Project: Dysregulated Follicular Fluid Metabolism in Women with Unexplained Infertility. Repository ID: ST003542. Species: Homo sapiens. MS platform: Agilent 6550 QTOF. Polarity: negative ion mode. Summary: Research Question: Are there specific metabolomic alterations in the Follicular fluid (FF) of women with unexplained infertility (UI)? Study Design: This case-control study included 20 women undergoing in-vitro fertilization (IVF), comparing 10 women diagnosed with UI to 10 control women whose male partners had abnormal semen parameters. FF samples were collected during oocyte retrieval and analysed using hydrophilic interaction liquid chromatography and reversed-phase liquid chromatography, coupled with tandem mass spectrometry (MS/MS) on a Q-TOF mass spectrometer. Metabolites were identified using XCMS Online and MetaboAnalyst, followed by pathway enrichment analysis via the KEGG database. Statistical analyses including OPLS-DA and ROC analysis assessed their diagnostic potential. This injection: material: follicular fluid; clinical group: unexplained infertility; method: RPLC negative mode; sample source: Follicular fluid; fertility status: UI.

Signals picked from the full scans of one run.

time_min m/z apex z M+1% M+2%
12.69 839.6472 2.0e3 - - -
12.69 786.6561 1.4e3 - - -
12.77 849.0219 3.2e3 - - -
12.77 238.9931 3.0e3 - - -
12.86 256.9925 3.4e3 - - -
12.86 939.0253 2.7e3 - - -
12.86 969.0287 2.7e3 - - -
12.86 873.6555 1.7e3 - - -
12.93 859.6836 3.7e3 - - -
12.93 779.0196 3.7e3 - - -
12.93 256.9847 3.3e3 - - -
12.93 837.0197 3.3e3 - - -
12.93 233.0010 3.0e3 - - -
12.93 257.0020 2.7e3 - - -
12.93 880.5841 2.4e3 - - -
12.93 144.9907 1.9e3 - - -
12.99 847.0234 3.4e3 - - -
12.99 861.6583 3.3e3 1 55 -
12.99 875.6692 2.3e3 - - -
12.99 894.6019 2.0e3 - - -
12.99 882.5872 1.8e3 - - -
13.05 793.0190 3.6e3 - - -
13.05 869.0228 3.3e3 - - -
13.05 831.0204 3.1e3 - - -
13.05 965.0286 2.6e3 - - -
13.05 158.9868 1.8e3 - - -
13.11 725.0162 3.7e3 - - -
13.11 857.0229 3.2e3 - - -
13.11 871.0235 3.1e3 - - -
13.11 863.0226 3.0e3 - - -
13.11 891.0256 2.8e3 - - -
13.11 474.2842 2.7e3 - - -
13.11 785.6508 2.6e3 - - -
13.11 975.0295 2.5e3 - - -
13.11 195.0047 1.6e3 - - -
13.11 896.6021 1.5e3 - - -
13.19 761.0180 3.7e3 - - -
13.19 771.0180 3.7e3 - - -
13.19 881.5851 3.6e3 - - -
13.19 789.0176 3.5e3 - - -
13.19 785.0204 3.5e3 - - -
13.19 799.0206 3.4e3 - - -
13.19 887.0240 3.0e3 - - -
13.19 544.8431 2.9e3 - - -
13.19 867.0244 2.9e3 - - -
13.19 923.0277 2.7e3 - - -
13.19 953.0284 2.7e3 - - -
13.19 945.0251 2.6e3 - - -
13.19 961.0282 2.5e3 - - -
13.19 971.0291 2.5e3 - - -
13.19 959.5506 2.2e3 - - -
13.19 860.6882 2.1e3 - - -
13.19 964.5626 2.0e3 - - -
13.19 191.0150 2.0e3 - - -
13.24 741.0176 3.8e3 - - -
13.24 731.0137 3.8e3 - - -
13.24 851.0222 3.7e3 - - -
13.24 801.0201 3.7e3 - - -
13.24 791.0198 3.5e3 - - -
13.24 825.0213 3.4e3 - - -
13.24 863.6653 3.4e3 1 58 59
13.24 542.8455 3.4e3 - - -
13.24 873.0247 3.0e3 - - -
13.24 997.0300 2.5e3 - - -
13.24 999.0315 2.3e3 - - -
13.28 743.0169 3.8e3 - - -
13.28 763.0181 3.8e3 - - -
13.28 807.0206 3.6e3 - - -
13.28 846.5671 3.5e3 - - -
13.28 821.0217 3.5e3 - - -
13.28 238.9964 3.2e3 - - -
13.28 835.0233 3.2e3 - - -
13.28 800.6704 3.2e3 - - -
13.28 540.8478 2.4e3 - - -
13.28 506.8866 1.9e3 - - -
13.34 777.0194 3.8e3 - - -
13.34 963.5590 3.8e3 - - -
13.34 893.6000 3.8e3 - - -
13.34 749.0169 3.5e3 - - -
13.34 833.0224 3.4e3 - - -
13.34 883.0243 3.2e3 - - -
13.34 823.0223 3.2e3 - - -
13.34 841.0233 3.2e3 - - -
13.34 817.0222 3.2e3 - - -
13.34 861.0233 3.1e3 - - -
13.34 907.0255 2.9e3 - - -
13.34 919.0267 2.9e3 - - -
13.34 881.0236 2.9e3 - - -
13.34 909.0262 2.8e3 - - -
13.34 913.0271 2.7e3 - - -
13.34 955.0288 2.5e3 - - -
13.34 968.5743 2.4e3 1 86 -
13.34 576.8068 2.0e3 - - -
13.34 173.0022 1.9e3 - - -
13.41 755.0167 3.8e3 - - -
13.41 839.0208 3.6e3 - - -
13.41 853.0227 3.6e3 - - -
13.41 809.0216 3.3e3 - - -
13.41 813.0199 3.2e3 - - -
13.41 943.0284 2.9e3 - - -
